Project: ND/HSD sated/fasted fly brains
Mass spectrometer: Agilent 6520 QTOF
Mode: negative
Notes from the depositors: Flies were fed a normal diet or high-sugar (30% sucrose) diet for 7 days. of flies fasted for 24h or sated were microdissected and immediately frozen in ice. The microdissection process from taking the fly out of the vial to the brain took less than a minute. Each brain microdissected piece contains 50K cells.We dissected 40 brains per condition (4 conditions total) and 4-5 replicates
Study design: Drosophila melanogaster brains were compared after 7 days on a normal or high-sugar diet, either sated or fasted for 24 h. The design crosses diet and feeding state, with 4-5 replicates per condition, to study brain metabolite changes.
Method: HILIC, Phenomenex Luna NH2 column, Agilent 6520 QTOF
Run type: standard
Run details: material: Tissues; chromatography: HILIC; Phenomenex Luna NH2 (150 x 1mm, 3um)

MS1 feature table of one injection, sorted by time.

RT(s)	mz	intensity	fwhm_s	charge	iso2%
1306	456.968	8.1e2	12	-	-
1306	253.021	6.8e2	13	-	-
1306	300.014	6.1e2	9	-	-
1306	417.093	5.7e2	13	-	-
1306	314.894	5.0e2	9	-	-
1307	199.046	8.7e2	6	-	-
1308	226.945	1.1e3	12	-	-
1308	141.017	5.0e2	30	-	-
1309	78.045	5.3e2	16	-	-
1310	167.023	8.9e2	7	-	-
1311	193.050	6.5e2	25	-	-
1311	491.797	6.4e2	20	-	-
1311	881.024	4.8e2	27	-	-
1312	116.963	1.2e3	71	-	-
1312	312.980	6.8e2	16	-	-
1312	374.862	5.9e2	9	-	-
1312	276.879	5.1e2	54	-	-
1313	552.817	9.4e2	12	-	-
1313	168.964	7.2e2	18	-	-
1313	494.940	7.0e2	16	-	-
1313	271.880	5.3e2	22	-	-
1314	257.923	1.1e3	38	-	-
1314	152.931	7.1e2	18	-	-
1315	340.940	7.2e2	14	-	-
1316	167.025	1.0e3	17	-	-
1316	340.934	9.4e2	10	-	-
1316	418.925	6.4e2	6	-	-
1317	395.865	1.1e3	7	-	-
1317	196.981	8.7e2	7	-	-
1317	295.886	6.1e2	29	-	-
1318	212.913	1.0e3	7	-	-
1318	262.962	9.2e2	11	-	-
1318	329.034	5.4e2	17	-	-
1319	366.888	1.3e3	28	-	-
1319	171.140	5.7e2	5	-	-
1319	306.072	5.7e2	9	-	-
1320	270.931	8.6e2	28	-	-
1320	177.043	6.3e2	9	-	-
1320	192.067	5.0e2	10	-	-
1321	150.938	1.1e3	12	-	-
1321	257.926	1.0e3	15	-	-
1321	374.855	6.6e2	8	-	-
1321	440.870	5.2e2	6	-	-
1322	209.935	5.8e2	5	-	-
1323	1015.985	5.8e2	65	-	-
1323	348.861	4.9e2	9	-	-
1324	432.830	1.1e3	80	-	-
1324	794.002	1.1e3	6	-	-
1324	208.069	7.9e2	17	-	-
1324	628.743	5.5e2	16	-	-
1325	413.826	9.7e2	25	-	-
1325	390.867	6.6e2	13	-	-
1326	550.767	1.1e3	47	-	-
1326	594.771	7.6e2	13	-	-
1326	457.831	6.2e2	52	-	-
1326	372.965	5.4e2	20	-	-
1327	807.985	6.2e2	12	-	-
1327	314.886	5.6e2	7	-	-
1328	365.885	6.1e2	8	-	-
1329	248.974	7.4e2	20	-	-
1329	208.073	6.9e2	9	-	-
1329	254.908	5.0e2	11	-	-
1330	253.024	1.0e3	8	-	-
1330	477.837	4.9e2	15	-	-
1331	533.811	6.7e2	45	-	-
1331	235.924	5.4e2	9	-	-
1332	195.906	5.3e2	14	-	-
1332	236.914	5.1e2	12	-	-
1333	226.943	1.3e3	10	-	-
1333	400.907	1.2e3	12	-	-
1333	148.964	9.8e2	9	-	-
1333	402.908	7.6e2	8	-	-
1333	419.918	7.3e2	9	-	-
1333	248.970	6.7e2	15	-	-
1333	383.899	5.6e2	10	-	-
1333	497.902	5.4e2	10	-	-
1334	138.937	1.0e3	49	-	-
1334	330.901	9.0e2	13	-	-
1335	557.862	5.8e2	7	-	-
1335	461.877	5.2e2	10	-	-
1336	150.936	9.6e2	7	-	-
1336	492.799	8.4e2	60	-	-
1336	478.885	8.1e2	7	-	-
1336	612.783	6.7e2	72	-	-
1336	350.856	6.3e2	27	-	-
1336	348.861	5.3e2	5	-	-
1337	167.022	1.0e3	25	-	-
1338	272.878	1.2e3	25	-	-
1338	138.934	9.7e2	17	-	-
1338	533.808	7.1e2	8	-	-
1338	283.264	6.8e2	33	-	-
1339	177.041	6.1e2	8	-	-
1339	174.056	5.1e2	14	-	-
1340	208.070	9.2e2	50	-	-
1340	257.923	8.9e2	18	-	-
1341	535.807	1.0e3	77	-	-
1341	150.941	8.5e2	9	-	-
1341	314.892	5.5e2	11	-	-
1341	372.969	5.3e2	10	-	-
1341	175.953	4.8e2	18	-	-
1342	444.863	6.6e2	19	-	-
1342	275.880	6.4e2	36	-	-
1342	807.991	6.1e2	32	-	-
1342	706.993	5.9e2	37	-	-
1342	313.897	5.7e2	22	-	-
1342	348.858	5.4e2	7	-	-
1342	408.880	4.9e2	12	-	-
1343	285.047	1.2e3	29	-	-
1343	155.061	8.6e2	103	-	-
1343	330.906	8.0e2	11	-	-
1343	260.920	7.4e2	57	-	-
1343	141.018	5.4e2	25	-	-
1343	1031.986	5.4e2	10	-	-
1343	116.927	5.2e2	11	-	-
1343	390.869	5.2e2	16	-	-
1343	1062.018	4.9e2	45	-	-
1343	247.043	4.9e2	23	-	-
1345	552.812	1.1e3	26	-	-
1345	252.924	6.6e2	25	-	-
1345	551.778	6.0e2	10	-	-
1345	271.880	5.6e2	17	-	-
1345	116.027	5.4e2	7	-	-
1346	354.856	1.1e3	18	-	-
1346	276.877	6.6e2	22	-	-
1346	533.818	5.6e2	11	-	-
1347	594.776	1.2e3	78	1	-
1347	152.930	4.9e2	7	-	-
1348	329.030	5.9e2	15	-	-
1348	350.853	5.4e2	11	-	-
1348	457.836	4.8e2	11	-	-
1349	165.136	1.1e3	25	-	-
1350	167.026	9.3e2	17	-	-
1350	123.035	5.7e2	20	-	-
1351	595.772	4.7e2	13	-	-
1352	174.061	6.8e2	7	-	-
1352	116.023	6.7e2	9	-	-
1352	374.860	5.9e2	10	-	-
1352	672.747	4.9e2	35	-	-
1353	552.817	1.2e3	6	-	-
1353	287.912	1.0e3	26	-	-
1353	442.867	9.3e2	37	-	-
1354	440.874	5.7e2	42	-	-
1355	209.935	7.3e2	23	-	-
1355	193.051	5.0e2	12	-	-
1356	413.873	7.5e2	11	-	-
1356	306.075	6.4e2	33	-	-
1357	255.234	1.0e3	38	-	-
1357	553.815	5.2e2	38	-	-
1357	630.772	4.9e2	13	-	-
1358	168.963	7.8e2	23	-	-
1358	455.835	5.5e2	20	-	-
1359	116.963	1.0e3	41	-	-
1359	312.983	9.5e2	17	-	-
1359	494.936	8.6e2	17	-	-
1359	150.940	8.1e2	12	-	-
1360	552.809	9.2e2	6	-	-
1360	248.972	6.0e2	23	-	-
1360	193.056	5.0e2	16	-	-
1361	330.902	1.1e3	36	-	-
1361	152.933	5.6e2	21	-	-
1361	508.811	5.4e2	28	-	-
1361	958.970	5.0e2	12	-	-
1362	285.101	8.1e2	26	-	-
1362	209.068	5.7e2	16	-	-
1363	318.888	8.3e2	34	-	-
1363	491.801	7.5e2	58	-	-
1363	365.889	7.1e2	16	-	-
1363	211.925	6.7e2	6	-	-
1363	249.022	5.5e2	10	-	-
1363	516.799	4.9e2	9	-	-
1364	313.895	5.5e2	12	-	-
1364	133.010	4.8e2	8	-	-
1365	212.912	1.3e3	44	-	-
1365	458.830	6.3e2	22	-	-
1365	260.923	5.8e2	13	-	-
1366	194.935	1.3e3	9	-	-
1366	283.263	6.9e2	17	-	-
1367	259.920	1.2e3	13	-	-
1367	275.020	1.0e3	4	-	-
1367	457.833	7.3e2	15	-	-
1367	116.026	5.0e2	22	-	-
1368	463.978	9.4e2	10	-	-
1368	285.050	7.7e2	34	-	-
1368	416.871	5.9e2	48	-	-
1368	706.992	5.7e2	20	-	-
1368	581.972	5.5e2	10	-	-
1368	175.958	5.2e2	31	-	-
1369	551.769	5.6e2	20	-	-
1369	193.048	5.1e2	9	-	-
1369	807.988	5.0e2	24	-	-
1369	211.920	4.9e2	12	-	-
1370	295.894	6.3e2	12	-	-
1370	348.856	5.9e2	11	-	-
1371	157.126	9.3e2	7	-	-
1371	413.831	9.2e2	7	-	-
1371	554.812	5.6e2	80	-	-
1371	521.983	5.1e2	6	-	-
1371	638.786	4.8e2	63	-	-
1372	253.021	8.5e2	28	-	-
1372	254.908	5.1e2	20	-	-
1373	629.743	4.9e2	10	-	-
1374	983.997	7.5e2	139	-	-
1375	1034.991	1.1e3	138	-	-
1375	967.998	8.1e2	29	-	-
1375	235.920	6.7e2	13	-	-
1375	176.933	6.6e2	9	-	-
1375	318.883	6.4e2	6	-	-
1376	312.982	1.0e3	54	-	-
1376	295.889	6.3e2	47	-	-
1376	390.864	5.7e2	4	-	-
1377	457.828	8.6e2	26	-	-
1377	442.863	7.9e2	10	-	-
1377	174.058	7.4e2	19	-	-
1377	444.868	5.5e2	9	-	-
1378	165.135	9.5e2	111	-	-
1378	260.918	6.4e2	15	-	-
1378	152.930	5.6e2	17	-	-
1378	141.016	5.1e2	24	-	-
1379	413.872	6.5e2	7	-	-
1379	314.893	6.2e2	10	-	-
1380	374.863	5.9e2	8	-	-
1380	248.976	5.2e2	11	-	-
1383	235.921	6.3e2	7	-	-
1383	330.996	5.1e2	21	-	-
1383	290.909	4.8e2	16	-	-
1383	268.901	4.7e2	6	-	-
1385	432.832	1.1e3	57	-	-
1385	630.789	6.5e2	16	-	-
1386	413.827	1.2e3	31	-	-
1386	252.926	7.1e2	7	-	-
1387	275.881	1.1e3	36	-	-
1387	283.265	6.6e2	38	-	-
1388	285.095	7.8e2	11	-	-
1389	458.833	6.1e2	22	-	-
1390	208.071	8.7e2	6	-	-
1390	415.873	8.0e2	41	-	-
1390	477.838	6.7e2	24	-	-
1390	577.818	5.4e2	18	-	-
1391	578.817	9.4e2	48	-	-
1391	492.800	9.1e2	65	-	-
1391	440.875	6.6e2	33	-	-
1392	500.837	5.5e2	12	-	-
1393	398.957	9.4e2	7	-	-
1393	404.974	7.8e2	8	-	-
1393	376.945	7.2e2	9	-	-
1393	518.849	7.0e2	52	-	-
1393	413.873	6.5e2	21	-	-
1393	329.033	5.5e2	12	-	-
1393	537.808	5.3e2	22	-	-
1394	398.951	1.3e3	9	-	-
1394	257.926	1.1e3	22	-	-
1394	285.049	9.8e2	37	-	-
1394	193.056	8.0e2	8	-	-
1394	314.899	6.6e2	21	-	-
1394	350.856	5.9e2	24	-	-
1394	596.791	4.9e2	12	-	-
1395	330.902	1.1e3	22	-	-
1395	382.963	8.4e2	8	-	-
1395	408.879	5.0e2	5	-	-
1395	116.928	4.7e2	37	-	-
1396	289.910	6.9e2	13	-	-
1396	248.975	6.7e2	6	-	-
1396	553.812	6.4e2	30	-	-
1397	390.867	8.5e2	22	-	-
1397	494.939	6.8e2	66	-	-
1397	175.956	5.9e2	20	-	-
1397	450.834	4.9e2	13	-	-
1398	302.052	9.6e2	9	-	-
1399	320.063	1.2e3	13	-	-
1399	533.813	9.1e2	40	-	-
1399	477.838	6.5e2	20	-	-
1399	174.056	6.1e2	5	-	-
1399	123.036	5.7e2	22	-	-
1399	249.020	5.6e2	9	-	-
1399	120.039	5.6e2	19	-	-
1399	98.953	4.9e2	24	-	-
1400	275.016	1.3e3	6	-	-
1400	373.863	5.9e2	21	-	-
1401	193.051	9.0e2	16	-	-
1401	171.140	7.4e2	28	-	-
1401	313.900	7.1e2	32	-	-
1401	285.093	6.5e2	10	-	-
1401	260.917	6.1e2	10	-	-
1401	247.047	5.4e2	11	-	-
1401	209.067	5.3e2	21	-	-
1402	287.912	1.3e3	135	-	-
1402	518.845	9.0e2	9	-	-
1402	248.971	5.1e2	6	-	-
1403	168.962	6.5e2	28	-	-
1403	508.814	5.5e2	9	-	-
1404	155.061	9.8e2	39	-	-
1404	152.932	7.0e2	12	-	-
1404	318.886	6.4e2	18	-	-
1404	350.851	5.4e2	10	-	-
1404	517.849	5.1e2	7	-	-
1405	253.020	9.8e2	32	-	-
1405	374.856	7.3e2	22	-	-
1405	997.015	5.4e2	58	-	-
1406	133.009	6.4e2	14	-	-
1407	259.925	8.1e2	9	-	-
1407	167.025	7.1e2	29	-	-
1407	630.785	5.8e2	8	-	-
1407	352.993	4.8e2	9	-	-
1408	209.936	5.5e2	6	-	-
1409	255.233	1.1e3	51	-	-
1410	956.976	9.7e2	82	-	-
1411	138.936	1.3e3	75	-	-
1411	150.938	1.1e3	59	-	-
1411	176.043	1.1e3	8	-	-
1411	330.899	1.0e3	14	-	-
1411	350.857	6.6e2	16	-	-
1411	152.930	5.5e2	23	-	-
1411	613.781	4.9e2	27	-	-
1411	690.761	4.9e2	18	-	-
1412	442.866	1.0e3	41	-	-
1412	208.073	9.1e2	10	-	-
1412	318.890	8.7e2	22	-	-
1412	233.061	7.5e2	20	-	-
1412	672.748	5.7e2	94	-	-
1412	339.899	5.0e2	12	-	-
1413	212.914	1.3e3	48	-	-
1413	155.061	1.0e3	76	-	-
1413	595.775	7.2e2	14	-	-
1413	365.887	7.1e2	42	-	-
1413	553.819	7.0e2	10	-	-
1413	554.813	5.9e2	30	-	-
1414	257.926	1.3e3	27	-	-
1414	612.784	9.4e2	45	-	-
1414	290.904	5.3e2	9	-	-
1415	285.047	9.3e2	18	-	-
1415	518.849	8.9e2	37	-	-
1415	390.866	7.0e2	17	-	-
1415	444.873	5.8e2	7	-	-
1416	1030.013	1.1e3	180	-	-
1416	285.097	7.6e2	9	-	-
1416	348.858	7.1e2	10	-	-
1416	630.777	6.4e2	12	-	-
1416	260.919	6.1e2	11	-	-
1417	177.042	8.0e2	18	-	-
1417	318.887	7.8e2	19	-	-
1417	1015.984	6.0e2	96	-	-
1418	235.923	6.9e2	18	-	-
1419	612.785	1.3e3	52	-	-
1421	208.070	8.8e2	36	-	-
1421	442.873	7.8e2	11	-	-
1421	283.262	6.1e2	18	-	-
1421	188.904	5.6e2	8	-	-
1422	455.840	6.9e2	7	-	-
1422	656.791	6.7e2	122	-	-
1423	275.878	8.4e2	10	-	-
1423	390.862	7.6e2	7	-	-
1423	171.138	5.7e2	28	-	-
1423	137.026	5.3e2	9	-	-
1425	270.931	9.9e2	15	-	-
1425	516.797	5.0e2	9	-	-
1426	296.883	4.7e2	13	-	-
1427	143.109	8.2e2	6	-	-
1427	175.957	7.0e2	16	-	-
1427	690.759	5.0e2	27	-	-
1428	314.888	6.5e2	10	-	-
1428	1031.982	5.6e2	49	-	-
1430	415.867	6.5e2	11	-	-
1430	254.910	5.9e2	9	-	-
1430	211.921	5.8e2	24	-	-
1431	628.746	9.2e2	107	-	-
1431	312.988	8.9e2	9	-	-
1432	387.549	9.8e2	6	2	-
1432	518.843	8.1e2	26	-	-
1432	115.078	6.1e2	18	-	-
1432	348.859	5.5e2	9	-	-
1432	435.081	5.3e2	10	-	-
1433	259.921	1.1e3	46	-	-
1433	275.881	9.4e2	39	-	-
1433	413.872	9.1e2	18	-	-
1433	193.055	8.0e2	28	-	-
1433	477.839	7.5e2	52	-	-
1434	458.830	9.3e2	37	-	-
1434	285.097	8.1e2	25	-	-
1434	416.872	7.7e2	45	-	-
1434	295.890	7.6e2	33	-	-
1434	235.921	6.6e2	25	-	-
1434	283.267	4.8e2	8	-	-
1435	343.996	1.1e3	49	-	-
1435	94.981	9.5e2	15	-	-
1435	415.872	8.6e2	91	-	-
1435	440.873	7.3e2	37	-	-
1435	405.055	5.4e2	7	-	-
1436	259.919	8.5e2	23	-	-
1436	984.002	6.2e2	59	-	-
1436	472.527	5.1e2	8	-	-
1437	114.927	1.2e3	55	-	-
1437	390.865	7.5e2	8	-	-
1437	167.026	6.5e2	8	-	-
1437	630.780	5.7e2	9	-	-
1437	399.861	5.7e2	24	-	-
1437	408.823	5.2e2	15	-	-
1437	414.551	4.9e2	8	-	-
1437	517.846	4.7e2	28	-	-
1438	457.831	1.3e3	58	-	-
1438	578.815	9.8e2	62	-	-
